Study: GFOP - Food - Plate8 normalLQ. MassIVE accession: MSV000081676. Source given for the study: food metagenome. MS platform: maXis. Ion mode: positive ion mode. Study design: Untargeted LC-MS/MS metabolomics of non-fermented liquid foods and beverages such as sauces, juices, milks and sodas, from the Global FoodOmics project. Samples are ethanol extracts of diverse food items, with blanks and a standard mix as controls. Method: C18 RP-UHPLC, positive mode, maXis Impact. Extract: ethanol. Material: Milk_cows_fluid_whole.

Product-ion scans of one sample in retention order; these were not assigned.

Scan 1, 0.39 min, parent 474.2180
mz,intensity
86.0981,38
132.0771,31
132.1025,100
133.1051,14
145.0492,5
163.0598,10

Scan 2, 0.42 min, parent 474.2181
mz,intensity
86.0980,33
132.0779,37
132.1017,100
133.1060,7
145.0490,4
163.0635,6

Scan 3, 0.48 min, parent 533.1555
mz,intensity
182.0340,5
191.0387,18
195.0864,8
200.0450,21
209.0507,6
261.0278,3
263.0603,19
272.0645,32
279.0372,6
281.0709,15
321.0501,10
322.0558,4
332.0853,5
344.0880,12
353.0930,31
354.0961,4
362.0962,100
363.0977,10

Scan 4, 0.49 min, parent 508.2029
mz,intensity
103.0568,5
120.0816,100
121.0840,10
131.0536,4
149.0588,4
163.0590,8
166.0856,80
167.0918,8
279.0396,4

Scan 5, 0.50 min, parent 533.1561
mz,intensity
170.0338,4
182.0322,4
191.0402,27
200.0438,22
251.0561,4
261.0314,3
263.0605,27
272.0663,39
279.0406,8
281.0685,22
321.0517,7
332.0827,4
344.0871,8
353.0894,30
354.0942,4
362.0968,100
363.0991,8
381.0750,3

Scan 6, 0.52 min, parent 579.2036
mz,intensity
136.0759,24
137.0784,4
146.0584,8
150.0561,5
163.0869,4
164.0713,14
174.0558,11
175.0611,3
191.0826,5
192.0661,47
202.0499,16
203.0535,4
220.0603,53
221.0632,6
237.0871,100
238.0894,15
362.0931,7
365.1068,50
366.1056,4

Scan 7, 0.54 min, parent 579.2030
mz,intensity
94.0674,3
136.0762,24
137.0818,4
146.0596,11
150.0539,4
164.0698,13
174.0539,19
191.0821,8
192.0643,43
202.0499,21
203.0528,5
209.0918,4
220.0611,53
221.0626,10
237.0864,100
238.0891,14
353.0880,6
362.0929,5
365.1043,64

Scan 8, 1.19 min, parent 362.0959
mz,intensity
85.0300,61
91.0399,44
97.0282,38
127.0381,41
145.0511,100
185.0441,32
191.0361,95
261.0292,36
279.0410,83
347.0930,57

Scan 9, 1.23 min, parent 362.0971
mz,intensity
85.0291,79
91.0396,49
145.0495,100
163.0577,37
191.0391,92
200.0455,39
347.0969,35

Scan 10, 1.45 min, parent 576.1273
mz,intensity
105.0330,12
192.0351,11
210.0433,25
218.0126,15
228.0570,22
236.0233,36
254.0344,86
255.0387,8
272.0438,29
273.0505,7
277.0003,30
295.0184,9
327.1031,14
345.1112,27
346.1257,9
371.0881,8
394.2986,8
397.0396,10
397.0695,19
398.0759,10
415.0808,100
416.0829,12

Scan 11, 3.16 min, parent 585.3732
mz,intensity
102.0924,14
123.1164,6
184.1714,4
202.1090,21
284.1821,14
285.1922,5
302.1945,5
365.1092,3
385.2738,10
386.2800,4
402.2112,8
585.3759,100

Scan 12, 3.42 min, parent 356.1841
mz,intensity
86.0994,6
99.0836,4
104.1079,14
105.1110,5
124.9992,15
173.1158,11
184.0733,100
356.1833,5

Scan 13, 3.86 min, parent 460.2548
mz,intensity
81.0711,5
102.0922,100
103.0940,9
123.1172,32
128.1092,15
136.0753,6
145.0496,6
159.0661,11
184.1714,11
460.2548,41

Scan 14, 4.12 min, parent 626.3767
mz,intensity
129.1026,31
212.1400,4
230.1504,26
233.1289,7
256.1642,8
261.1225,6
311.2071,9
329.2186,20
330.2228,5
360.1927,3
369.2502,5
442.3003,7
478.9887,5
540.0037,4
541.0083,9
622.0297,4
623.0316,100
624.0318,28
626.3779,8

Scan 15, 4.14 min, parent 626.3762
mz,intensity
129.1026,29
212.1395,4
230.1507,23
231.1552,3
256.1650,6
261.1218,5
311.2085,7
329.2187,17
330.2201,5
360.1924,3
369.2504,5
442.3039,8
478.9938,4
541.0093,10
559.0144,3
623.0316,100
624.0338,29
626.3751,7

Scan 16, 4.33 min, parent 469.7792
mz,intensity
89.0597,50
120.0817,84
133.0849,100
144.0811,29
166.0908,33

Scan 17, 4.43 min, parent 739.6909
mz,intensity
70.0671,9
86.0982,15
146.0602,15
159.0912,21
183.1497,35
184.1081,12
188.0709,100
189.0723,15
203.0681,15
205.0976,53
206.0997,10
211.1446,20
212.1028,51
213.1057,9
309.1556,9
316.1493,8
318.1823,13
413.2054,8
415.2333,34
416.2359,7
422.2391,11
669.3222,7

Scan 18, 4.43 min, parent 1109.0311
mz,intensity
183.1501,16
211.1445,25
212.1032,41
316.1494,11
318.1808,10
413.2045,7
415.2342,100
416.2372,25
422.2397,12
527.2449,10
546.2753,9
624.3008,7
737.3849,10
845.4122,10
845.9142,10
950.9594,37
951.4600,35
951.9600,20
952.4594,10
1006.4849,7
1007.4954,7
1109.0312,75

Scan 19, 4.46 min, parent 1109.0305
mz,intensity
183.1489,14
184.1093,9
203.0656,10
205.0981,8
211.1457,36
212.1028,42
316.1530,12
318.1833,9
413.2019,10
415.2344,100
416.2401,26
422.2417,15
527.2528,13
546.2708,7
624.3019,8
845.4127,9
950.9595,47
951.4615,31
951.9633,13
952.4641,12
1006.9915,10
1109.0289,64

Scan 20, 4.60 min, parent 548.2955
mz,intensity
70.0679,8
120.0823,100
121.0824,10
129.1033,16
169.0975,12
186.1257,9
199.1072,18
217.1316,21
219.1466,13
227.1044,17
245.1291,15
258.1396,10
267.1483,41
268.1552,13
295.1444,23
326.1654,7
333.1922,7
365.1058,12
461.2689,8
462.2351,10
467.7527,7
541.2922,6

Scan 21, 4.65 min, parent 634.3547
mz,intensity
86.0970,6
136.0755,100
137.0792,12
175.1204,18
193.0993,9
221.0911,7
249.1573,56
250.1660,12
258.1088,6
277.1562,22
334.1771,13
335.1773,5
401.2835,5
529.3441,9

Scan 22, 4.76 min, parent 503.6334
mz,intensity
86.0981,7
119.0498,6
136.0764,100
137.0778,9
193.0957,15
199.1826,3
221.0906,4
249.1604,14
250.1674,4
253.1618,5
334.1803,6
366.2461,3
399.2724,4

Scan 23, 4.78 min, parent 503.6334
mz,intensity
86.0973,15
91.0563,4
119.0483,5
136.0759,100
137.0792,8
193.0981,16
221.0918,5
240.0948,3
249.1607,12
253.1618,5
258.1088,5
334.1788,6
371.1910,4
399.2722,4
416.3023,4

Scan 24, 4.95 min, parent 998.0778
mz,intensity
101.0720,9
231.1696,10
249.1600,19
258.1091,29
277.1551,16
292.1298,9
405.2140,47
406.2169,10
421.1726,11
441.3083,23
534.2565,46
535.2612,14
730.3787,11
730.9527,14
731.4565,13
843.4614,16
882.4969,13
882.9969,13
883.4987,9
939.0377,10
939.5371,9
998.0794,100

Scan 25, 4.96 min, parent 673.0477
mz,intensity
86.0982,41
101.0721,8
136.0762,100
137.0791,6
169.1335,15
181.0945,10
183.1490,8
197.1293,16
212.1089,6
230.1134,12
231.1727,23
249.1579,56
250.1599,14
258.1102,23
277.1555,22
292.1284,18
405.2145,20
534.2592,12
587.3393,6
612.8576,7
639.3422,7
643.8865,7

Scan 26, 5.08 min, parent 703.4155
mz,intensity
70.0661,18
86.0976,78
136.0755,100
169.1334,32
181.0973,38
183.1504,25
199.1807,83
211.1435,18
227.1750,89
231.1702,81
232.1746,17
258.1075,33
292.1291,90
390.2388,24
405.2139,16
407.2655,16
421.1718,48
518.2957,22
534.2551,18
647.3407,51
648.3401,18
683.3969,16

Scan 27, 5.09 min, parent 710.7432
mz,intensity
70.0676,9
86.0987,39
136.0754,90
169.1334,20
181.0972,23
183.1520,15
197.1290,8
199.1802,100
200.1823,14
211.1448,10
227.1756,64
228.1798,14
230.1130,8
231.1696,39
258.1073,10
292.1295,23
365.1073,30
366.1146,9
390.2430,10
421.1701,28
518.3029,9
647.3441,10

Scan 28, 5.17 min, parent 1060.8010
mz,intensity
187.1452,13
197.1317,12
201.1237,12
226.1203,12
296.1986,8
300.1906,23
323.1709,10
333.1743,8
395.2287,10
395.2677,10
410.2050,9
430.2277,26
453.2365,8
526.2680,9
527.2804,100
528.2823,25
638.3491,11
674.3475,11
761.7381,8
762.0775,11
762.4081,10
838.4437,9

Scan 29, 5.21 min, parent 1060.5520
mz,intensity
197.1259,18
211.1452,10
215.1398,12
226.1204,24
296.2002,15
300.1900,38
323.1754,17
340.1594,13
395.2279,12
410.2013,17
428.2139,13
430.2277,15
526.2679,10
527.2814,100
528.2796,20
620.3375,11
638.3584,11
674.3427,11
714.8771,14
761.7551,16
762.4275,13
1032.6033,11

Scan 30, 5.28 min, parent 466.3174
mz,intensity
145.0998,7
158.0808,18
159.1163,11
185.1357,6
199.1463,16
209.1310,19
211.1481,8
213.1642,22
223.1473,8
225.1616,9
227.1450,29
227.1790,18
239.1815,6
295.2387,6
319.2384,32
320.2470,13
337.2526,66
338.2535,18
412.2866,100
413.2885,24
414.2904,6
430.2953,14

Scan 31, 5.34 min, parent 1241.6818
mz,intensity
421.1707,38
441.3063,94
649.3228,67
649.8237,46
730.9528,81
731.4542,80
734.3741,71
734.8756,49
807.9087,75
808.4106,61
864.4496,83
864.9495,73
865.4510,52
920.9918,77
921.4966,71
1094.6730,39
1131.0742,85
1131.5737,100
1132.0773,56
1151.6912,97
1152.6974,61
1241.6812,82

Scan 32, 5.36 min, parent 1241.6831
mz,intensity
441.3067,100
649.3229,75
649.8245,47
722.8573,37
730.9522,85
731.4544,61
734.3737,69
734.8751,51
807.9092,69
808.4083,51
864.4507,81
864.9512,76
865.4501,45
920.9914,73
921.4942,67
1094.6707,48
1131.0745,90
1131.5748,100
1132.0760,64
1151.6946,86
1152.6975,52
1241.6836,87

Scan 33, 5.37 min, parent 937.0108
mz,intensity
70.0671,17
86.0978,25
136.0749,22
143.1176,100
169.1316,21
171.1119,45
211.1429,14
231.1705,50
233.1293,77
234.1316,16
261.1233,39
549.7726,16
613.8028,19
614.3027,21
614.8085,14
649.3216,36
649.8236,28
650.3248,17
722.8561,19
779.9008,17
894.2339,20
894.4755,16

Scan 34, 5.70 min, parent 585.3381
mz,intensity
102.0940,4
123.1162,22
124.1208,6
159.0628,6
176.0906,7
202.1081,20
203.1140,5
216.1232,100
217.1275,18
242.1365,8
324.2175,12
365.1065,4
371.2195,44
372.2219,13
397.2287,4
416.2225,5
558.0270,4
585.3372,44

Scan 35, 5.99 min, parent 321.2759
mz,intensity
127.0721,5
139.0712,5
209.1503,100
210.1565,16
321.2766,13

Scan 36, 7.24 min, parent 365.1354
mz,intensity
305.0834,100

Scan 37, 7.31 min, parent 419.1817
mz,intensity
146.9842,5
149.0214,18
221.0576,5
285.1111,5
321.1403,6
365.1049,9
419.1820,100

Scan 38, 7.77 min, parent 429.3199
mz,intensity
137.0996,1
165.0921,16
429.3191,100

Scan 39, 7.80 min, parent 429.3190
mz,intensity
165.0917,100
166.0944,5
429.3170,56

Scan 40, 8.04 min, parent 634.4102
mz,intensity
109.1002,10
123.1158,3
155.1067,6
173.1152,7
174.1193,3
265.2524,11
308.2927,5
339.2878,6
352.1363,4
493.3900,100
494.3920,42
495.3904,7

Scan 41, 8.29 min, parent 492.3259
mz,intensity
251.0458,27
307.1085,53
308.1128,13
363.1724,100
364.1766,28
365.1764,5
419.2365,26
420.2388,12
441.2241,4
475.2957,4

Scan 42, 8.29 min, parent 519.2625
mz,intensity
165.0911,7
251.0482,17
252.0502,4
307.1097,31
308.1110,10
363.1713,46
364.1780,11
365.1749,6
419.2327,11
420.2357,5
475.2944,4
519.2614,100

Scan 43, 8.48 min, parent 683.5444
mz,intensity
353.2664,100
354.2689,18
355.2701,3
495.4062,21
496.4113,9

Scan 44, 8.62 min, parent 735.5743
mz,intensity
184.0730,60
185.0765,4
379.2819,100
380.2854,24
381.2895,3

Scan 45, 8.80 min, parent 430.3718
mz,intensity
136.0753,26
163.1095,5
164.0719,100
165.0912,94
166.0947,7
191.1063,5
205.1224,11
430.3729,23

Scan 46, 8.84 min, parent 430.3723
mz,intensity
135.0828,4
136.0753,17
137.0960,4
139.0751,5
149.0944,4
151.0766,7
164.0709,91
165.0921,100
166.0934,8
167.0718,7
177.0905,6
191.1051,6
205.1224,9
430.3716,19

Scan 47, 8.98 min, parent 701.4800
mz,intensity
165.0916,5
184.0722,22
274.2210,5
310.2760,4
365.1076,10
701.4807,100

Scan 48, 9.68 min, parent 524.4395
mz,intensity
148.0927,5
165.0914,60
166.0964,8
191.1391,82
192.1442,10
365.1050,12
381.3296,6
522.5977,100

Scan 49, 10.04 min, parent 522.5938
mz,intensity
165.0914,35
190.9014,3
191.1398,33
192.1411,6
381.3301,3
522.5970,100

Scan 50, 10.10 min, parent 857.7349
mz,intensity
133.0861,5
165.0918,55
166.0948,5
179.1071,5
252.2685,10
263.2340,6
264.2685,100
265.2682,6
282.2801,17
307.2632,28
308.2681,6
428.3659,6
429.3747,19
430.3812,4
441.3715,12
443.3883,7
490.4981,5
502.4965,15
520.5079,74
521.5142,11
844.6156,16
857.7361,36

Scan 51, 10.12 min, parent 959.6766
mz,intensity
89.0598,5
95.0869,6
133.0843,9
165.0885,7
177.1135,7
179.1072,25
239.1499,7
245.2270,6
263.2368,17
264.2398,5
283.1784,5
306.2123,5
307.2643,100
308.2664,25
309.2724,5
443.3891,46
444.3908,18
515.4302,8
516.4419,92
517.4448,29
518.4416,9
956.3265,5

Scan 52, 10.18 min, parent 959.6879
mz,intensity
89.0611,5
111.1178,4
133.0869,14
165.0905,5
177.1103,9
179.1069,24
195.1230,6
239.1488,5
245.2277,11
263.2379,13
307.2632,100
308.2674,23
309.2758,6
443.3885,40
444.3923,13
515.4320,5
516.4423,75
517.4458,27
518.4443,5
848.0124,4
881.5619,4
959.6982,9

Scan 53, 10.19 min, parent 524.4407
mz,intensity
165.0910,30
166.0931,5
191.1379,34
522.5969,100

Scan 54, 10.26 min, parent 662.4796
mz,intensity
95.0867,6
123.1231,6
184.0742,28
226.2135,5
339.2933,5
521.4559,100
522.4586,38
523.4620,8

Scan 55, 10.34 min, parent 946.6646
mz,intensity
89.0610,6
109.1017,5
133.0865,15
161.1323,4
165.0931,18
177.1118,10
239.1487,6
245.2260,10
263.2362,13
283.1734,3
306.2080,3
307.2627,100
308.2662,19
309.2731,5
327.2004,3
516.4396,34
517.4456,13
817.0053,4
875.5663,3
892.6223,4
944.8126,8
946.6601,19

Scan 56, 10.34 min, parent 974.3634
mz,intensity
89.0582,5
133.0854,14
137.1322,4
151.0957,4
177.1104,5
195.1238,7
239.1510,9
245.2266,8
263.2378,17
264.2408,6
282.2776,4
306.2794,10
307.2636,100
308.2674,20
309.2762,7
575.5019,7
970.3454,7
970.6879,7
971.0043,5
971.2044,7
971.7023,6
972.1984,6

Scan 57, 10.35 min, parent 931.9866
mz,intensity
89.0627,4
95.0874,3
121.1015,3
133.0871,12
149.1326,3
165.0954,3
177.1138,5
195.1245,3
239.1492,3
245.2277,9
263.2378,14
307.2623,100
308.2657,23
309.2753,4
816.4921,3
875.5721,3
931.9897,13

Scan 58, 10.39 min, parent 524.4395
mz,intensity
165.0915,21
191.1387,19
522.5977,100

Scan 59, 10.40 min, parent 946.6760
mz,intensity
89.0615,5
123.1173,3
133.0861,12
165.0907,20
177.1125,7
195.1199,4
239.1500,7
245.2278,8
263.2370,13
264.2411,4
283.1712,4
307.2629,100
308.2663,24
309.2783,6
516.4427,27
517.4486,11
944.8117,8
946.6623,18

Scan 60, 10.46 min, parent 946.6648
mz,intensity
89.0604,5
109.1031,4
133.0872,14
165.0909,16
175.1480,3
177.1104,7
195.1218,5
239.1473,4
245.2271,7
263.2365,17
283.1720,4
307.2628,100
308.2675,20
309.2756,8
351.2913,3
516.4424,27
517.4448,10
944.8019,6
946.6626,16
